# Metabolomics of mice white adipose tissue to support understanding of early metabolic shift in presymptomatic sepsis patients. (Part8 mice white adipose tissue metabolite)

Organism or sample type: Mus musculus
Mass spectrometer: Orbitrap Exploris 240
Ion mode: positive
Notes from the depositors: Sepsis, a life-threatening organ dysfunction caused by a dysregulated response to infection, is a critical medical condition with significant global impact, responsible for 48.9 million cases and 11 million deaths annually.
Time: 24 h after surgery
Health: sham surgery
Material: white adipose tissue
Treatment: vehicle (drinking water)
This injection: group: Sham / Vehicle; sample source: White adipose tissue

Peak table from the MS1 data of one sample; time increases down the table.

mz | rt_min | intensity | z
90.055 | 4.27 | 1.4e5 | -
295.066 | 4.28 | 6.7e5 | 1
138.043 | 4.28 | 5.4e5 | 1
175.002 | 4.28 | 3.0e5 | -
335.006 | 4.30 | 6.8e5 | 1
118.966 | 4.30 | 2.0e5 | -
225.126 | 4.30 | 1.0e5 | -
232.129 | 4.30 | 8.7e4 | -
288.203 | 4.31 | 5.3e5 | -
248.149 | 4.31 | 4.6e5 | -
148.977 | 4.32 | 2.0e5 | -
382.717 | 4.32 | 2.0e5 | 2
215.994 | 4.32 | 1.9e5 | -
181.026 | 4.33 | 4.2e5 | -
193.064 | 4.33 | 2.0e5 | -
374.203 | 4.33 | 1.0e5 | -
176.038 | 4.33 | 9.3e4 | -
167.091 | 4.35 | 6.6e5 | 1
262.129 | 4.38 | 8.2e5 | 1
139.050 | 4.38 | 5.5e5 | -
152.107 | 4.38 | 4.9e5 | 1
146.118 | 4.38 | 4.5e5 | 1
121.040 | 4.38 | 3.0e5 | -
83.060 | 4.38 | 1.0e5 | -
126.066 | 4.38 | 8.9e4 | -
250.080 | 4.39 | 5.4e5 | -
200.128 | 4.39 | 2.2e5 | -
246.145 | 4.39 | 1.8e5 | -
264.101 | 4.39 | 1.3e5 | -
226.082 | 4.39 | 1.1e5 | -
219.134 | 4.40 | 1.0e6 | 1
403.230 | 4.40 | 2.9e5 | -
269.113 | 4.40 | 2.5e5 | -
123.044 | 4.41 | 3.2e5 | -
282.006 | 4.41 | 2.5e5 | -
147.044 | 4.41 | 2.4e5 | -
119.049 | 4.41 | 1.5e5 | -
204.063 | 4.41 | 1.3e5 | -
452.661 | 4.41 | 9.0e4 | -
562.767 | 4.43 | 2.1e5 | -
574.095 | 4.44 | 8.9e5 | 1
656.393 | 4.44 | 4.1e5 | -
656.226 | 4.44 | 3.8e5 | 3
787.470 | 4.44 | 2.2e5 | -
656.727 | 4.44 | 2.0e5 | -
787.270 | 4.44 | 2.0e5 | -
656.059 | 4.44 | 1.7e5 | -
787.670 | 4.44 | 1.7e5 | -
562.910 | 4.44 | 1.7e5 | -
562.623 | 4.44 | 1.5e5 | -
409.617 | 4.44 | 1.2e5 | -
665.212 | 4.44 | 1.1e5 | 3
787.871 | 4.44 | 9.6e4 | -
187.108 | 4.44 | 9.2e4 | -
562.480 | 4.44 | 9.1e4 | -
118.086 | 4.45 | 1.0e6 | -
207.080 | 4.45 | 2.4e5 | -
452.260 | 4.45 | 1.1e5 | -
233.113 | 4.45 | 8.8e4 | -
269.161 | 4.46 | 8.3e5 | 1
345.224 | 4.46 | 6.2e5 | -
104.053 | 4.46 | 3.1e5 | -
379.554 | 4.46 | 1.6e5 | -
658.729 | 4.46 | 1.4e5 | 2
455.063 | 4.46 | 1.4e5 | -
377.218 | 4.46 | 1.3e5 | -
379.721 | 4.46 | 1.2e5 | -
379.387 | 4.46 | 1.1e5 | -
455.264 | 4.46 | 1.1e5 | -
377.051 | 4.46 | 1.1e5 | 3
452.461 | 4.46 | 9.8e4 | -
455.464 | 4.46 | 9.5e4 | -
258.108 | 4.47 | 2.3e5 | -
658.895 | 4.47 | 1.1e5 | -
310.176 | 4.47 | 1.1e5 | -
186.076 | 4.48 | 8.8e5 | -
258.095 | 4.48 | 4.5e5 | -
126.055 | 4.48 | 2.9e5 | -
144.065 | 4.48 | 2.6e5 | -
138.055 | 4.48 | 1.7e5 | -
168.065 | 4.48 | 1.3e5 | -
152.057 | 4.50 | 8.7e5 | -
388.255 | 4.50 | 5.7e5 | -
74.060 | 4.50 | 4.3e5 | -
348.070 | 4.50 | 4.2e5 | -
374.149 | 4.50 | 3.0e5 | -
260.197 | 4.50 | 1.9e5 | -
84.044 | 4.50 | 1.8e5 | -
407.207 | 4.50 | 1.0e5 | -
667.078 | 4.51 | 8.2e5 | -
213.123 | 4.51 | 7.1e5 | 1
308.080 | 4.51 | 6.8e5 | -
331.234 | 4.51 | 6.0e5 | -
189.073 | 4.51 | 4.7e5 | -
403.230 | 4.51 | 3.0e5 | -
130.050 | 4.51 | 2.6e5 | -
484.117 | 4.51 | 2.0e5 | -
227.102 | 4.51 | 1.2e5 | -
217.118 | 4.51 | 1.0e5 | -
289.150 | 4.52 | 4.4e5 | -
102.091 | 4.52 | 1.9e5 | -
203.178 | 4.52 | 1.8e5 | -
282.120 | 4.53 | 6.7e5 | -
377.196 | 4.53 | 4.0e5 | 1
598.780 | 4.53 | 3.1e5 | -
213.134 | 4.53 | 2.4e5 | -
837.088 | 4.53 | 2.3e5 | -
606.053 | 4.53 | 1.5e5 | -
598.924 | 4.53 | 1.2e5 | -
698.409 | 4.54 | 6.2e5 | -
697.741 | 4.54 | 5.5e5 | 1
598.494 | 4.54 | 5.3e5 | -
837.488 | 4.54 | 4.9e5 | -
598.351 | 4.54 | 4.3e5 | -
837.288 | 4.54 | 4.2e5 | -
598.637 | 4.54 | 3.9e5 | -
837.689 | 4.54 | 3.4e5 | -
706.895 | 4.54 | 2.7e5 | 3
837.890 | 4.54 | 2.3e5 | -
706.728 | 4.54 | 2.0e5 | 3
598.208 | 4.54 | 1.9e5 | -
606.197 | 4.54 | 1.2e5 | -
606.340 | 4.54 | 1.0e5 | -
639.463 | 4.54 | 9.2e4 | -
248.149 | 4.55 | 6.8e5 | -
247.129 | 4.55 | 5.5e5 | -
187.108 | 4.55 | 4.9e5 | -
175.023 | 4.55 | 3.2e5 | -
117.055 | 4.55 | 2.2e5 | -
252.965 | 4.55 | 1.9e5 | -
346.172 | 4.55 | 1.4e5 | -
310.140 | 4.59 | 5.0e5 | -
175.108 | 4.59 | 4.6e5 | -
104.071 | 4.59 | 2.7e5 | -
229.118 | 4.59 | 2.2e5 | -
297.108 | 4.59 | 2.0e5 | -
307.169 | 4.59 | 1.2e5 | -
262.140 | 4.59 | 9.0e4 | -
283.129 | 4.60 | 4.8e5 | -
392.916 | 4.60 | 2.3e5 | 3
374.240 | 4.60 | 1.2e5 | -
274.212 | 4.60 | 9.5e4 | -
247.645 | 4.60 | 9.1e4 | -
118.123 | 4.61 | 3.5e5 | -
468.220 | 4.61 | 2.8e5 | -
154.123 | 4.61 | 2.2e5 | -
283.033 | 4.61 | 1.9e5 | -
345.002 | 4.61 | 1.6e5 | -
172.146 | 4.61 | 1.4e5 | -
444.926 | 4.61 | 1.2e5 | -
96.081 | 4.61 | 1.1e5 | -
172.170 | 4.61 | 9.0e4 | -
90.055 | 4.62 | 8.4e5 | -
221.095 | 4.62 | 7.0e5 | -
219.097 | 4.62 | 4.4e5 | -
130.050 | 4.62 | 3.1e5 | -
241.080 | 4.62 | 2.3e5 | -
96.044 | 4.62 | 1.4e5 | -
338.075 | 4.62 | 1.4e5 | -
201.087 | 4.62 | 1.2e5 | -
150.058 | 4.62 | 1.2e5 | -
700.077 | 4.62 | 1.1e5 | -
222.656 | 4.63 | 6.2e5 | -
331.234 | 4.63 | 3.9e5 | -
840.292 | 4.63 | 1.0e5 | -
278.117 | 4.65 | 6.4e5 | -
700.411 | 4.65 | 2.3e5 | -
232.129 | 4.65 | 1.9e5 | -
215.103 | 4.65 | 1.6e5 | -
136.062 | 4.65 | 1.4e5 | -
432.000 | 4.65 | 1.3e5 | -
235.119 | 4.65 | 1.2e5 | -
247.129 | 4.66 | 1.1e6 | -
338.182 | 4.66 | 7.0e5 | -
86.060 | 4.66 | 3.5e5 | -
208.154 | 4.66 | 1.2e5 | -
600.496 | 4.66 | 9.0e4 | -
196.181 | 4.67 | 6.3e5 | -
700.244 | 4.67 | 2.6e5 | 3
210.112 | 4.67 | 1.8e5 | -
700.744 | 4.67 | 1.3e5 | -
649.052 | 4.68 | 1.4e5 | -
648.885 | 4.68 | 1.4e5 | 3
250.144 | 4.68 | 1.2e5 | -
236.113 | 4.69 | 6.1e5 | -
186.076 | 4.69 | 4.8e5 | -
258.095 | 4.69 | 4.5e5 | -
138.055 | 4.69 | 2.2e5 | -
168.066 | 4.69 | 2.2e5 | -
222.656 | 4.70 | 1.8e5 | -
265.085 | 4.70 | 1.6e5 | -
252.123 | 4.70 | 1.6e5 | -
119.959 | 4.71 | 1.8e5 | -
159.013 | 4.71 | 1.2e5 | -
124.053 | 4.72 | 7.6e5 | -
307.025 | 4.72 | 7.5e5 | -
309.023 | 4.72 | 3.5e5 | -
260.197 | 4.72 | 3.4e5 | -
79.042 | 4.72 | 1.2e5 | -
678.643 | 4.72 | 1.1e5 | -
200.074 | 4.72 | 9.9e4 | -
704.909 | 4.74 | 2.3e5 | 3
416.262 | 4.74 | 2.0e5 | -
202.004 | 4.74 | 1.8e5 | -
272.160 | 4.74 | 1.4e5 | -
294.181 | 4.75 | 4.7e5 | 1
215.139 | 4.75 | 3.3e5 | -
251.106 | 4.75 | 2.9e5 | -
705.077 | 4.75 | 2.3e5 | 3
362.220 | 4.75 | 2.2e5 | -
622.106 | 4.75 | 2.1e5 | -
621.855 | 4.75 | 2.0e5 | -
846.090 | 4.75 | 1.2e5 | -
497.685 | 4.75 | 1.2e5 | -
436.235 | 4.75 | 9.5e4 | -
118.086 | 4.76 | 1.0e6 | -
86.096 | 4.76 | 2.7e5 | -
241.155 | 4.76 | 2.1e5 | -
497.886 | 4.76 | 1.5e5 | -
625.358 | 4.76 | 1.1e5 | 2
500.689 | 4.77 | 2.7e5 | -
267.134 | 4.77 | 2.3e5 | -
348.070 | 4.77 | 2.3e5 | -
625.610 | 4.77 | 1.8e5 | -
500.488 | 4.77 | 1.6e5 | -
417.409 | 4.77 | 1.2e5 | -
218.139 | 4.78 | 6.0e5 | -
324.159 | 4.78 | 1.9e5 | -
292.169 | 4.78 | 1.5e5 | -
318.166 | 4.78 | 1.1e5 | -
253.067 | 4.79 | 1.0e6 | 1
127.050 | 4.79 | 1.0e6 | -
225.087 | 4.79 | 7.2e5 | -
303.145 | 4.79 | 3.9e5 | 1
340.090 | 4.79 | 3.4e5 | -
225.027 | 4.79 | 3.4e5 | -
300.084 | 4.79 | 3.3e5 | -
81.033 | 4.79 | 2.9e5 | -
166.072 | 4.79 | 2.3e5 | -
422.989 | 4.79 | 2.0e5 | -
233.113 | 4.79 | 1.4e5 | -
99.044 | 4.79 | 1.3e5 | -
273.180 | 4.79 | 1.3e5 | -
104.053 | 4.79 | 1.2e5 | -
345.046 | 4.79 | 1.2e5 | -
202.107 | 4.79 | 1.1e5 | -
377.197 | 4.79 | 9.1e4 | -
339.059 | 4.80 | 8.6e5 | -
322.107 | 4.80 | 3.6e5 | -
488.265 | 4.80 | 2.9e5 | -
98.984 | 4.80 | 1.7e5 | -
97.028 | 4.80 | 1.6e5 | -
414.246 | 4.80 | 1.5e5 | -
276.156 | 4.80 | 1.5e5 | -
372.206 | 4.80 | 1.2e5 | -
177.076 | 4.80 | 9.7e4 | -
348.177 | 4.80 | 8.8e4 | -
149.081 | 4.80 | 8.8e4 | -
242.113 | 4.81 | 6.4e5 | -
407.207 | 4.81 | 3.3e5 | -
229.155 | 4.81 | 2.8e5 | -
218.175 | 4.81 | 1.1e5 | -
236.128 | 4.83 | 3.1e5 | 1
242.647 | 4.83 | 2.4e5 | -
156.138 | 4.84 | 6.4e5 | 1
416.262 | 4.85 | 4.3e5 | -
311.124 | 4.85 | 2.5e5 | -
261.090 | 4.85 | 1.8e5 | 1
215.103 | 4.85 | 1.5e5 | -
222.656 | 4.86 | 2.5e5 | -
279.101 | 4.86 | 1.9e5 | -
359.265 | 4.86 | 1.3e5 | -
252.159 | 4.87 | 9.1e5 | 1
205.118 | 4.87 | 4.8e5 | -
387.089 | 4.87 | 2.6e5 | -
460.252 | 4.87 | 2.2e5 | -
260.160 | 4.87 | 8.9e4 | -
212.206 | 4.89 | 1.4e5 | 2
317.182 | 4.89 | 1.2e5 | -
317.218 | 4.89 | 1.0e5 | -
331.198 | 4.90 | 7.3e5 | -
172.133 | 4.90 | 5.8e5 | -
375.236 | 4.90 | 1.4e5 | -
358.711 | 4.90 | 1.3e5 | -
703.407 | 4.90 | 1.0e5 | -
359.240 | 4.91 | 6.9e5 | -
271.065 | 4.91 | 2.0e5 | -
174.051 | 4.91 | 1.1e5 | -
217.057 | 4.91 | 1.0e5 | -
345.225 | 4.91 | 1.0e5 | -
435.202 | 4.91 | 9.4e4 | -
261.144 | 4.92 | 1.0e6 | -
476.278 | 4.92 | 2.4e5 | 2
165.041 | 4.92 | 2.1e5 | -
302.153 | 4.92 | 1.5e5 | -
153.066 | 4.93 | 4.7e5 | -
238.144 | 4.93 | 2.9e5 | -
154.050 | 4.93 | 1.8e5 | -
253.118 | 4.94 | 5.9e5 | -
356.745 | 4.94 | 1.8e5 | 2
398.203 | 4.96 | 1.7e5 | -
178.123 | 4.96 | 1.2e5 | -
176.092 | 4.97 | 1.4e5 | -
403.230 | 4.97 | 1.2e5 | -
482.236 | 4.98 | 4.0e5 | 1
331.197 | 4.98 | 1.3e5 | -
360.188 | 4.98 | 1.2e5 | -
719.422 | 4.98 | 1.1e5 | -
540.069 | 4.98 | 1.1e5 | -
385.129 | 4.99 | 9.7e5 | 1
131.070 | 4.99 | 5.5e5 | -
239.103 | 4.99 | 4.6e5 | -
478.108 | 4.99 | 2.5e5 | -
69.070 | 4.99 | 1.3e5 | -
417.246 | 4.99 | 1.2e5 | -
126.066 | 5.00 | 7.3e5 | -
336.096 | 5.00 | 2.9e5 | -
246.206 | 5.00 | 2.8e5 | -
552.278 | 5.00 | 1.7e5 | -
232.154 | 5.00 | 1.1e5 | -
402.247 | 5.00 | 1.0e5 | -
375.235 | 5.01 | 1.5e5 | -
431.141 | 5.03 | 5.9e5 | -
340.198 | 5.03 | 3.6e5 | -
487.360 | 5.03 | 1.6e5 | -
244.184 | 5.03 | 1.4e5 | -
437.250 | 5.03 | 1.3e5 | -
436.272 | 5.04 | 8.5e5 | 2
387.271 | 5.04 | 4.1e5 | -
471.220 | 5.04 | 3.1e5 | -
257.113 | 5.04 | 1.9e5 | -
402.234 | 5.04 | 1.4e5 | -
429.191 | 5.04 | 1.2e5 | -
359.240 | 5.05 | 8.8e5 | -
459.292 | 5.05 | 1.5e5 | -
317.182 | 5.05 | 9.8e4 | -
575.125 | 5.06 | 7.0e5 | -
138.043 | 5.06 | 5.7e5 | -
599.090 | 5.06 | 5.7e5 | 1
489.663 | 5.06 | 5.2e5 | 3
369.013 | 5.06 | 4.4e5 | -
310.176 | 5.06 | 3.5e5 | 1
315.679 | 5.06 | 2.9e5 | -
313.126 | 5.06 | 2.7e5 | -
359.180 | 5.06 | 2.2e5 | -
153.066 | 5.06 | 2.2e5 | -
741.765 | 5.06 | 1.2e5 | -
388.255 | 5.06 | 1.0e5 | -
417.246 | 5.07 | 4.6e5 | 1
412.248 | 5.07 | 2.3e5 | 2
217.118 | 5.07 | 1.1e5 | -
307.122 | 5.08 | 8.4e5 | 1
345.225 | 5.08 | 6.6e5 | -
402.246 | 5.08 | 4.9e5 | -
274.176 | 5.08 | 2.8e5 | -
201.123 | 5.08 | 1.2e5 | -
348.036 | 5.08 | 1.1e5 | -
245.100 | 5.09 | 4.2e5 | 1
627.175 | 5.09 | 3.4e5 | -
479.255 | 5.09 | 1.4e5 | -
240.144 | 5.09 | 1.1e5 | -
359.265 | 5.10 | 6.9e5 | -
374.240 | 5.10 | 2.4e5 | -
269.113 | 5.10 | 2.2e5 | -
199.180 | 5.12 | 4.7e5 | 1
306.081 | 5.12 | 3.6e5 | -
246.206 | 5.12 | 1.7e5 | -
326.182 | 5.12 | 1.5e5 | -
527.678 | 5.13 | 8.9e5 | 3
189.123 | 5.13 | 4.7e5 | -
331.198 | 5.13 | 1.7e5 | -
396.261 | 5.13 | 1.6e5 | -
331.234 | 5.13 | 1.6e5 | -
396.010 | 5.13 | 1.6e5 | -
332.182 | 5.13 | 1.4e5 | -
517.144 | 5.13 | 1.4e5 | -
442.277 | 5.13 | 1.3e5 | -
86.096 | 5.14 | 8.6e5 | -
348.070 | 5.14 | 5.4e5 | -
149.961 | 5.14 | 9.6e4 | -
280.129 | 5.15 | 5.5e5 | -
181.064 | 5.15 | 4.6e5 | -
173.078 | 5.15 | 4.2e5 | -
311.127 | 5.15 | 3.0e5 | -
168.123 | 5.15 | 2.8e5 | -
133.086 | 5.15 | 2.7e5 | -
387.272 | 5.15 | 1.9e5 | -
286.176 | 5.15 | 1.4e5 | -
187.144 | 5.15 | 1.3e5 | -
346.091 | 5.16 | 2.9e5 | -
318.166 | 5.16 | 9.2e4 | -
485.235 | 5.17 | 2.6e5 | -
332.042 | 5.17 | 1.6e5 | -
159.028 | 5.18 | 5.9e5 | -
138.043 | 5.18 | 3.6e5 | -
236.128 | 5.18 | 2.6e5 | 1
90.055 | 5.18 | 1.8e5 | -
297.130 | 5.18 | 1.4e5 | -
404.084 | 5.18 | 1.2e5 | -
114.055 | 5.18 | 1.2e5 | -
